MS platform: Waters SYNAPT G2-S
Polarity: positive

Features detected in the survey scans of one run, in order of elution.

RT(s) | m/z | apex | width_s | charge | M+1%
840 | 419.315 | 2.5e2 | 3 | - | -
840 | 817.583 | 4.8e2 | 1 | - | -
840 | 812.612 | 4.2e2 | 3 | - | -
840 | 971.685 | 4.1e2 | 4 | - | -
840 | 788.610 | 3.9e2 | 2 | - | -
840 | 784.582 | 3.9e2 | 3 | - | -
840 | 438.377 | 3.6e2 | 3 | - | -
840 | 999.706 | 3.0e2 | 6 | - | -
840 | 469.332 | 3.0e2 | 4 | - | -
840 | 825.587 | 3.0e2 | 5 | - | -
840 | 744.588 | 2.5e2 | 4 | - | -
840 | 819.582 | 2.4e2 | 3 | - | -
840 | 901.680 | 2.3e2 | 3 | - | -
840 | 989.686 | 3.8e2 | 4 | - | -
840 | 815.550 | 3.7e2 | 4 | - | -
840 | 947.793 | 3.0e2 | 2 | - | -
840 | 992.718 | 2.9e2 | 3 | - | -
840 | 795.607 | 2.6e2 | 3 | - | -
840 | 953.707 | 2.5e2 | 4 | - | -
840 | 313.365 | 2.4e2 | 5 | - | -
840 | 931.741 | 2.1e2 | 5 | - | -
841 | 881.693 | 3.8e2 | 3 | - | -
841 | 821.661 | 3.4e2 | 3 | - | -
841 | 814.611 | 3.3e2 | 3 | - | -
841 | 859.703 | 3.1e2 | 3 | - | -
841 | 341.268 | 3.0e2 | 4 | - | -
841 | 803.586 | 2.9e2 | 3 | - | -
841 | 995.753 | 2.7e2 | 3 | - | -
841 | 341.307 | 2.6e2 | 3 | - | -
841 | 590.486 | 2.5e2 | 5 | - | -
841 | 925.679 | 3.8e2 | 4 | 1 | 73
841 | 959.722 | 2.8e2 | 3 | - | -
841 | 797.601 | 2.4e2 | 3 | - | -
841 | 702.534 | 3.8e2 | 6 | - | -
841 | 903.718 | 3.7e2 | 6 | - | -
841 | 945.734 | 3.6e2 | 2 | - | -
841 | 781.676 | 3.4e2 | 2 | - | -
841 | 942.697 | 3.3e2 | 4 | - | -
841 | 829.620 | 2.8e2 | 6 | - | -
841 | 815.602 | 2.6e2 | 8 | - | -
841 | 698.593 | 2.4e2 | 2 | - | -
841 | 997.694 | 2.4e2 | 2 | - | -
841 | 757.564 | 2.3e2 | 2 | - | -
842 | 573.488 | 4.2e2 | 13 | - | -
842 | 271.281 | 4.0e2 | 3 | - | -
842 | 786.593 | 3.9e2 | 3 | - | -
842 | 939.687 | 3.9e2 | 13 | - | -
842 | 943.705 | 3.4e2 | 2 | - | -
842 | 204.087 | 3.0e2 | 5 | - | -
842 | 941.720 | 2.8e2 | 2 | - | -
842 | 820.667 | 2.6e2 | 4 | - | -
842 | 385.237 | 2.1e2 | 3 | - | -
842 | 967.716 | 4.3e2 | 6 | - | -
842 | 928.696 | 3.9e2 | 4 | - | -
842 | 313.179 | 3.7e2 | 3 | - | -
842 | 969.736 | 3.0e2 | 2 | - | -
842 | 519.405 | 3.0e2 | 4 | - | -
842 | 1005.682 | 2.7e2 | 3 | - | -
842 | 686.558 | 2.7e2 | 4 | - | -
842 | 882.689 | 2.6e2 | 3 | - | -
842 | 730.933 | 4.9e2 | 6 | 2 | 93
842 | 897.674 | 4.1e2 | 4 | - | -
842 | 775.940 | 4.0e2 | 1 | - | -
842 | 938.756 | 3.5e2 | 5 | - | -
842 | 1160.824 | 3.4e2 | 4 | - | -
842 | 183.194 | 2.7e2 | 7 | - | -
842 | 843.592 | 2.7e2 | 4 | - | -
842 | 668.619 | 5.0e2 | 4 | - | -
842 | 973.696 | 4.9e2 | 10 | - | -
842 | 958.745 | 4.1e2 | 2 | - | -
842 | 311.291 | 2.8e2 | 1 | - | -
842 | 801.559 | 2.7e2 | 3 | - | -
842 | 903.731 | 2.6e2 | 5 | - | -
842 | 940.687 | 2.5e2 | 1 | - | -
842 | 984.741 | 2.3e2 | 3 | - | -
842 | 956.689 | 2.2e2 | 2 | - | -
842 | 843.610 | 2.1e2 | 2 | - | -
843 | 523.470 | 4.4e2 | 3 | - | -
843 | 812.617 | 4.1e2 | 7 | - | -
843 | 421.351 | 3.4e2 | 11 | - | -
843 | 871.595 | 3.3e2 | 4 | - | -
843 | 439.341 | 3.1e2 | 2 | - | -
843 | 329.317 | 2.8e2 | 8 | - | -
843 | 762.426 | 2.8e2 | 3 | - | -
843 | 813.587 | 3.6e2 | 5 | - | -
843 | 512.417 | 3.4e2 | 7 | - | -
843 | 947.802 | 2.3e2 | 3 | - | -
843 | 661.464 | 2.2e2 | 3 | - | -
843 | 799.573 | 4.5e2 | 7 | - | -
843 | 776.436 | 4.2e2 | 3 | - | -
843 | 827.582 | 4.1e2 | 2 | - | -
843 | 924.700 | 3.7e2 | 3 | - | -
843 | 170.128 | 3.6e2 | 4 | - | -
843 | 839.604 | 3.4e2 | 3 | - | -
843 | 468.383 | 2.8e2 | 2 | - | -
843 | 773.582 | 2.7e2 | 2 | - | -
843 | 829.578 | 2.7e2 | 9 | - | -
843 | 974.697 | 2.3e2 | 6 | - | -
843 | 643.520 | 2.1e2 | 3 | - | -
844 | 991.730 | 3.1e2 | 3 | - | -
844 | 789.585 | 3.0e2 | 3 | - | -
844 | 803.598 | 2.9e2 | 1 | - | -
844 | 971.735 | 2.8e2 | 2 | - | -
844 | 856.624 | 2.5e2 | 2 | - | -
844 | 910.726 | 4.8e2 | 3 | - | -
844 | 935.739 | 4.6e2 | 13 | - | -
844 | 761.920 | 4.4e2 | 4 | - | -
844 | 907.701 | 4.2e2 | 4 | - | -
844 | 551.498 | 3.8e2 | 2 | - | -
844 | 785.622 | 2.8e2 | 2 | - | -
844 | 796.628 | 2.7e2 | 2 | - | -
844 | 783.612 | 2.7e2 | 3 | - | -
844 | 865.684 | 2.6e2 | 2 | - | -
844 | 134.070 | 2.5e2 | 1 | - | -
844 | 441.320 | 2.3e2 | 2 | - | -
844 | 869.639 | 2.2e2 | 1 | - | -
844 | 383.313 | 3.1e2 | 4 | - | -
844 | 138.056 | 2.9e2 | 5 | - | -
844 | 745.591 | 2.8e2 | 3 | - | -
844 | 931.750 | 2.7e2 | 3 | - | -
844 | 997.691 | 2.4e2 | 7 | - | -
844 | 940.702 | 2.2e2 | 1 | - | -
844 | 771.617 | 4.1e2 | 3 | 1 | 79
844 | 944.718 | 3.4e2 | 3 | - | -
844 | 786.588 | 2.6e2 | 3 | - | -
844 | 438.378 | 2.4e2 | 2 | - | -
844 | 859.568 | 2.3e2 | 2 | - | -
845 | 827.592 | 4.2e2 | 2 | - | -
845 | 743.576 | 4.1e2 | 6 | - | -
845 | 959.738 | 4.0e2 | 3 | - | -
845 | 467.378 | 3.8e2 | 2 | - | -
845 | 939.683 | 3.5e2 | 10 | - | -
845 | 901.702 | 3.5e2 | 5 | 1 | 73
845 | 781.673 | 2.8e2 | 6 | - | -
845 | 857.623 | 2.7e2 | 2 | - | -
845 | 199.180 | 2.6e2 | 2 | - | -
845 | 1131.787 | 2.4e2 | 4 | - | -
845 | 999.706 | 2.4e2 | 3 | - | -
845 | 140.003 | 4.7e2 | 7 | - | -
845 | 795.609 | 4.5e2 | 3 | - | -
845 | 363.309 | 3.4e2 | 5 | - | -
845 | 855.633 | 3.3e2 | 4 | - | -
845 | 170.130 | 3.2e2 | 3 | - | -
845 | 829.620 | 2.8e2 | 3 | - | -
845 | 523.471 | 3.1e2 | 7 | - | -
845 | 385.239 | 2.9e2 | 2 | - | -
845 | 796.662 | 2.9e2 | 3 | - | -
845 | 785.557 | 2.9e2 | 2 | - | -
845 | 607.393 | 2.8e2 | 2 | - | -
845 | 385.344 | 2.6e2 | 2 | - | -
846 | 904.759 | 3.7e2 | 2 | - | -
846 | 818.590 | 3.0e2 | 3 | - | -
846 | 971.692 | 2.7e2 | 3 | - | -
846 | 341.266 | 2.4e2 | 2 | - | -
846 | 367.336 | 5.0e2 | 7 | - | -
846 | 913.733 | 4.7e2 | 1 | 1 | 81
846 | 687.566 | 4.3e2 | 3 | - | -
846 | 804.602 | 3.2e2 | 7 | - | -
846 | 923.680 | 3.2e2 | 6 | - | -
846 | 871.734 | 3.0e2 | 8 | - | -
846 | 453.356 | 2.9e2 | 2 | - | -
846 | 604.537 | 2.9e2 | 1 | - | -
846 | 789.606 | 2.9e2 | 3 | - | -
846 | 800.565 | 2.8e2 | 2 | - | -
846 | 939.668 | 2.7e2 | 1 | - | -
846 | 960.739 | 2.5e2 | 2 | - | -
846 | 771.578 | 2.4e2 | 3 | - | -
846 | 971.752 | 2.2e2 | 3 | - | -
846 | 951.717 | 4.4e2 | 2 | - | -
846 | 766.664 | 4.3e2 | 1 | - | -
846 | 399.324 | 3.9e2 | 6 | - | -
846 | 935.724 | 3.9e2 | 1 | - | -
846 | 843.593 | 3.6e2 | 1 | - | -
846 | 933.712 | 3.2e2 | 2 | - | -
846 | 158.013 | 3.1e2 | 7 | - | -
846 | 494.391 | 2.9e2 | 2 | - | -
846 | 762.593 | 2.4e2 | 5 | - | -
846 | 787.571 | 2.4e2 | 4 | - | -
846 | 549.487 | 5.0e2 | 2 | - | -
846 | 869.719 | 5.0e2 | 5 | - | -
846 | 955.746 | 4.0e2 | 15 | - | -
846 | 737.939 | 3.4e2 | 4 | - | -
846 | 815.565 | 3.3e2 | 8 | - | -
846 | 853.574 | 2.7e2 | 2 | - | -
846 | 957.713 | 2.6e2 | 1 | - | -
846 | 955.764 | 2.5e2 | 4 | - | -
847 | 619.620 | 4.7e2 | 7 | - | -
847 | 813.619 | 4.1e2 | 5 | - | -
847 | 579.531 | 4.1e2 | 11 | - | -
847 | 803.603 | 3.6e2 | 9 | - | -
847 | 663.467 | 3.4e2 | 1 | - | -
847 | 859.587 | 3.4e2 | 2 | - | -
847 | 731.438 | 2.7e2 | 4 | - | -
847 | 631.472 | 2.6e2 | 2 | - | -
847 | 744.578 | 2.5e2 | 2 | - | -
847 | 438.380 | 2.5e2 | 3 | - | -
847 | 383.217 | 2.5e2 | 2 | - | -
847 | 991.722 | 4.2e2 | 7 | - | -
847 | 775.931 | 4.2e2 | 7 | - | -
847 | 370.355 | 4.1e2 | 3 | - | -
847 | 716.551 | 3.5e2 | 3 | - | -
847 | 665.462 | 3.3e2 | 3 | - | -
847 | 985.738 | 3.0e2 | 5 | - | -
847 | 505.388 | 2.8e2 | 4 | - | -
847 | 399.252 | 2.7e2 | 6 | - | -
847 | 533.418 | 2.5e2 | 5 | - | -
847 | 966.717 | 2.4e2 | 4 | - | -
847 | 969.744 | 2.4e2 | 4 | - | -
847 | 124.964 | 2.3e2 | 5 | - | -
847 | 767.660 | 4.8e2 | 9 | - | -
847 | 815.601 | 4.4e2 | 3 | - | -
847 | 507.367 | 3.3e2 | 11 | - | -
847 | 327.235 | 3.3e2 | 8 | - | -
847 | 833.559 | 3.0e2 | 5 | - | -
847 | 590.487 | 2.9e2 | 3 | - | -
847 | 981.691 | 2.7e2 | 6 | - | -
847 | 491.375 | 2.3e2 | 3 | - | -
847 | 776.443 | 2.2e2 | 2 | - | -
847 | 827.595 | 2.5e2 | 3 | - | -
847 | 882.689 | 4.8e2 | 2 | - | -
847 | 813.600 | 3.9e2 | 13 | - | -
847 | 419.315 | 3.5e2 | 3 | - | -
847 | 801.585 | 3.1e2 | 4 | - | -
847 | 803.583 | 2.9e2 | 5 | - | -
847 | 913.708 | 2.8e2 | 9 | - | -
847 | 888.731 | 2.3e2 | 5 | - | -
849 | 124.088 | 3.8e2 | 12 | - | -
849 | 703.543 | 3.6e2 | 19 | - | -
849 | 688.156 | 3.4e2 | 8 | - | -
849 | 584.475 | 3.0e2 | 5 | - | -
849 | 341.093 | 2.9e2 | 4 | - | -
849 | 954.736 | 2.3e2 | 3 | - | -
849 | 789.615 | 2.2e2 | 3 | - | -
849 | 939.697 | 4.4e2 | 4 | 1 | 80
849 | 887.577 | 3.5e2 | 4 | - | -
849 | 855.603 | 3.1e2 | 4 | - | -
849 | 788.587 | 3.0e2 | 2 | - | -
849 | 826.621 | 3.0e2 | 3 | - | -
849 | 817.568 | 2.9e2 | 3 | - | -
849 | 951.697 | 2.5e2 | 4 | - | -
849 | 687.567 | 2.4e2 | 3 | - | -
850 | 167.155 | 3.8e2 | 3 | - | -
850 | 837.663 | 2.4e2 | 5 | - | -
850 | 870.726 | 2.3e2 | 5 | - | -
850 | 958.691 | 2.2e2 | 4 | - | -
850 | 853.651 | 2.2e2 | 10 | - | -
850 | 945.792 | 4.9e2 | 4 | 1 | 64
850 | 785.595 | 4.7e2 | 4 | - | -
850 | 957.734 | 3.8e2 | 3 | - | -
850 | 301.075 | 3.6e2 | 9 | - | -
850 | 722.506 | 2.6e2 | 8 | - | -
850 | 277.217 | 2.5e2 | 3 | - | -
850 | 717.529 | 2.4e2 | 6 | - | -
850 | 600.466 | 2.3e2 | 4 | - | -
850 | 165.091 | 2.3e2 | 3 | - | -
850 | 783.614 | 2.2e2 | 3 | - | -
850 | 283.263 | 4.6e2 | 15 | - | -
850 | 761.586 | 4.5e2 | 7 | - | -
850 | 989.689 | 4.3e2 | 7 | - | -
850 | 950.715 | 3.0e2 | 5 | - | -
850 | 738.443 | 3.0e2 | 2 | - | -
850 | 633.506 | 2.9e2 | 3 | - | -
850 | 607.387 | 2.8e2 | 8 | - | -
850 | 773.584 | 2.7e2 | 2 | - | -
850 | 761.939 | 2.5e2 | 4 | - | -
850 | 656.538 | 2.3e2 | 5 | - | -
850 | 700.557 | 2.2e2 | 3 | - | -
851 | 355.284 | 4.5e2 | 5 | - | -
851 | 570.462 | 4.2e2 | 4 | - | -
851 | 957.768 | 3.2e2 | 5 | - | -
851 | 192.160 | 2.8e2 | 2 | - | -
851 | 774.588 | 2.6e2 | 3 | - | -
851 | 973.757 | 2.2e2 | 4 | - | -
851 | 474.403 | 4.8e2 | 9 | - | -
851 | 685.434 | 4.7e2 | 5 | - | -
851 | 907.696 | 4.5e2 | 4 | 1 | 92
851 | 393.308 | 3.3e2 | 2 | - | -
851 | 771.618 | 3.1e2 | 2 | - | -
851 | 952.735 | 3.0e2 | 7 | - | -
851 | 987.666 | 3.0e2 | 2 | - | -
851 | 494.391 | 2.6e2 | 4 | - | -
851 | 551.504 | 4.5e2 | 5 | - | -
851 | 573.489 | 4.3e2 | 4 | - | -
851 | 761.926 | 4.2e2 | 4 | - | -
851 | 641.511 | 4.0e2 | 9 | - | -
851 | 698.593 | 3.7e2 | 5 | - | -
851 | 821.665 | 3.3e2 | 4 | - | -
851 | 533.416 | 2.9e2 | 5 | - | -
851 | 825.605 | 2.9e2 | 7 | - | -
851 | 1160.819 | 2.8e2 | 8 | - | -
851 | 619.527 | 2.4e2 | 2 | - | -
851 | 343.230 | 2.3e2 | 2 | - | -
851 | 783.573 | 4.6e2 | 8 | - | -
851 | 953.728 | 4.4e2 | 7 | - | -
851 | 883.689 | 4.1e2 | 2 | - | -
851 | 889.580 | 4.0e2 | 4 | - | -
851 | 658.514 | 3.4e2 | 2 | - | -
851 | 702.532 | 3.4e2 | 2 | - | -
851 | 939.755 | 3.0e2 | 8 | - | -
851 | 841.581 | 2.7e2 | 3 | - | -
851 | 281.247 | 2.6e2 | 3 | - | -
851 | 743.576 | 2.3e2 | 2 | - | -
851 | 603.541 | 2.3e2 | 2 | - | -
851 | 934.711 | 2.2e2 | 5 | - | -
852 | 909.700 | 4.4e2 | 2 | - | -
852 | 958.707 | 3.4e2 | 2 | - | -
852 | 469.330 | 4.5e2 | 11 | - | -
852 | 731.432 | 4.1e2 | 7 | - | -
852 | 98.962 | 3.8e2 | 2 | - | -
852 | 944.722 | 3.4e2 | 8 | - | -
852 | 468.379 | 3.2e2 | 2 | - | -
852 | 805.570 | 3.2e2 | 2 | - | -
852 | 951.734 | 3.2e2 | 2 | - | -
852 | 407.338 | 2.7e2 | 7 | - | -
852 | 982.708 | 2.5e2 | 5 | - | -
852 | 614.479 | 4.1e2 | 3 | - | -
852 | 570.456 | 3.6e2 | 8 | - | -
852 | 642.518 | 3.1e2 | 6 | - | -
852 | 686.557 | 3.1e2 | 6 | - | -
852 | 772.922 | 3.0e2 | 2 | - | -
852 | 853.581 | 3.0e2 | 2 | - | -
852 | 761.592 | 2.9e2 | 3 | - | -
852 | 157.975 | 2.8e2 | 7 | - | -
852 | 1145.801 | 2.8e2 | 2 | - | -
852 | 983.691 | 3.8e2 | 2 | - | -
852 | 901.697 | 3.7e2 | 7 | - | -
852 | 745.952 | 3.4e2 | 1 | - | -
852 | 760.577 | 3.2e2 | 5 | - | -
852 | 945.707 | 3.2e2 | 3 | - | -
852 | 907.675 | 2.9e2 | 3 | - | -
852 | 708.508 | 2.9e2 | 4 | - | -
852 | 967.731 | 2.9e2 | 4 | - | -
852 | 740.637 | 2.5e2 | 3 | - | -
852 | 399.290 | 2.3e2 | 3 | - | -
853 | 926.711 | 4.9e2 | 2 | - | -
853 | 786.596 | 4.4e2 | 8 | - | -
853 | 817.580 | 4.1e2 | 4 | - | -
853 | 630.619 | 3.4e2 | 5 | - | -
853 | 672.518 | 3.4e2 | 2 | - | -
853 | 657.510 | 3.2e2 | 3 | - | -
853 | 955.707 | 2.9e2 | 4 | - | -
853 | 819.644 | 2.8e2 | 5 | - | -
853 | 993.736 | 2.6e2 | 3 | - | -
853 | 960.731 | 2.4e2 | 3 | - | -
853 | 956.752 | 4.9e2 | 4 | - | -
853 | 329.249 | 4.8e2 | 13 | - | -
853 | 290.086 | 3.8e2 | 5 | - | -
853 | 844.602 | 3.5e2 | 6 | - | -
853 | 947.792 | 3.4e2 | 5 | - | -
853 | 975.693 | 3.4e2 | 3 | - | -
853 | 604.538 | 3.3e2 | 6 | - | -
853 | 399.307 | 3.3e2 | 4 | - | -
853 | 733.532 | 3.3e2 | 3 | - | -
853 | 855.630 | 2.5e2 | 3 | - | -
854 | 664.453 | 5.0e2 | 2 | - | -
854 | 787.583 | 3.9e2 | 5 | - | -
854 | 845.618 | 2.2e2 | 4 | - | -
854 | 367.336 | 4.7e2 | 6 | - | -
854 | 737.942 | 4.0e2 | 3 | - | -
854 | 839.644 | 3.1e2 | 5 | - | -
854 | 629.338 | 2.9e2 | 2 | - | -
854 | 540.449 | 2.9e2 | 1 | - | -
854 | 989.687 | 2.9e2 | 4 | - | -
854 | 628.501 | 2.8e2 | 10 | - | -
854 | 977.755 | 2.8e2 | 2 | - | -
854 | 796.668 | 2.5e2 | 3 | - | -
854 | 983.718 | 2.4e2 | 2 | - | -
854 | 897.681 | 2.1e2 | 2 | - | -
854 | 584.473 | 4.5e2 | 8 | - | -
854 | 337.235 | 4.3e2 | 3 | - | -
854 | 343.297 | 3.9e2 | 3 | - | -
854 | 923.686 | 3.8e2 | 2 | - | -
854 | 1007.708 | 3.6e2 | 3 | - | -
854 | 776.432 | 3.4e2 | 4 | - | -
854 | 959.699 | 2.9e2 | 3 | - | -
854 | 455.336 | 2.2e2 | 3 | - | -
854 | 368.426 | 4.2e2 | 4 | - | -
854 | 614.487 | 4.0e2 | 5 | - | -
854 | 955.755 | 3.9e2 | 7 | - | -
854 | 737.936 | 3.8e2 | 2 | - | -
854 | 592.500 | 3.5e2 | 3 | - | -
854 | 776.443 | 3.4e2 | 4 | - | -
854 | 971.676 | 3.2e2 | 3 | - | -
854 | 940.685 | 2.6e2 | 5 | - | -
854 | 519.404 | 4.1e2 | 2 | - | -
854 | 813.584 | 3.7e2 | 3 | - | -
854 | 900.671 | 3.6e2 | 3 | - | -
854 | 606.554 | 3.6e2 | 1 | - | -
854 | 955.738 | 3.6e2 | 4 | - | -
854 | 882.686 | 3.5e2 | 14 | - | -
854 | 781.670 | 3.4e2 | 1 | - | -
854 | 991.716 | 3.0e2 | 3 | - | -
854 | 825.623 | 3.0e2 | 8 | - | -
854 | 901.716 | 3.0e2 | 3 | - | -
854 | 974.689 | 2.7e2 | 2 | - | -
854 | 327.233 | 2.3e2 | 3 | - | -
855 | 818.582 | 3.9e2 | 2 | - | -
855 | 605.606 | 3.9e2 | 10 | - | -
855 | 183.194 | 3.9e2 | 5 | - | -
855 | 491.373 | 3.1e2 | 6 | - | -
